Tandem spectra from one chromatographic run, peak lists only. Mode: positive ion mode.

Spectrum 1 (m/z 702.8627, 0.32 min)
data <- data.frame(peak_mz = c(90.9767, 158.9641, 226.9515, 294.9392, 362.9276),
  y = c(45, 54, 100, 5, 14))

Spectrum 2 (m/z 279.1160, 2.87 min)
data <- data.frame(peak_mz = c(89.0598, 138.0324, 147.0376, 160.0456, 178.9999, 182.0586, 204.0719, 205.0158, 226.0852, 249.0425, 279.1163),
  y = c(16, 100, 30, 72, 6, 53, 29, 16, 5, 6, 12))

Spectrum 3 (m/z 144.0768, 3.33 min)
data <- data.frame(peak_mz = c(56.9654, 84.9598, 102.9704, 120.9808, 134.0120, 138.9918),
  y = c(4, 100, 20, 14, 5, 4))

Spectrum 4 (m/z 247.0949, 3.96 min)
data <- data.frame(peak_mz = c(76.0917, 124.0871, 165.0482, 203.0954, 229.0757, 247.0947),
  y = c(4, 80, 17, 6, 17, 100))

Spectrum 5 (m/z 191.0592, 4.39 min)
data <- data.frame(peak_mz = c(56.9651, 72.8918, 95.0856, 121.1012, 131.0855, 133.1008, 149.0124, 173.1336, 189.0443),
  y = c(41, 40, 40, 80, 55, 59, 65, 100, 82))

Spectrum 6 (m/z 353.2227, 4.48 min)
data <- data.frame(peak_mz = c(86.0602, 89.0601, 98.0602, 124.0757, 126.0916, 131.0856, 138.0914, 165.9771, 183.1168, 268.1694, 270.8706, 340.6621, 353.2247),
  y = c(6, 7, 33, 16, 14, 26, 25, 6, 21, 24, 6, 6, 100))

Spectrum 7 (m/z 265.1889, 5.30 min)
data <- data.frame(peak_mz = c(52.0704, 117.0700, 149.0711, 203.0971, 265.1890),
  y = c(3, 17, 6, 4, 100))

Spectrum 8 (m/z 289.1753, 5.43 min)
data <- data.frame(peak_mz = c(90.9766, 220.9349, 289.1751),
  y = c(81, 13, 100))

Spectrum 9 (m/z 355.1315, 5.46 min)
data <- data.frame(peak_mz = c(53.9025, 89.9407, 135.8350, 143.0822, 207.1119, 233.1061, 251.1173, 267.1580, 274.9937, 355.1324),
  y = c(5, 8, 7, 9, 8, 14, 17, 8, 7, 100))

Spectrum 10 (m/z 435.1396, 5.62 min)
data <- data.frame(peak_mz = c(91.0543, 131.0851, 369.0811, 371.0951, 389.1084, 394.1124, 403.1577, 407.1187, 412.0712, 412.1237, 430.1340),
  y = c(15, 4, 24, 6, 50, 8, 4, 36, 7, 100, 16))

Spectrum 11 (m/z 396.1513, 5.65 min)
data <- data.frame(peak_mz = c(133.0855, 355.1302, 373.1349, 391.1463),
  y = c(5, 5, 24, 100))

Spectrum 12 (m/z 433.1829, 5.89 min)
data <- data.frame(peak_mz = c(387.1512, 405.1618, 423.1721, 428.1772),
  y = c(34, 100, 13, 5))

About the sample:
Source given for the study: environmental samples
Instrument: Q Exactive
This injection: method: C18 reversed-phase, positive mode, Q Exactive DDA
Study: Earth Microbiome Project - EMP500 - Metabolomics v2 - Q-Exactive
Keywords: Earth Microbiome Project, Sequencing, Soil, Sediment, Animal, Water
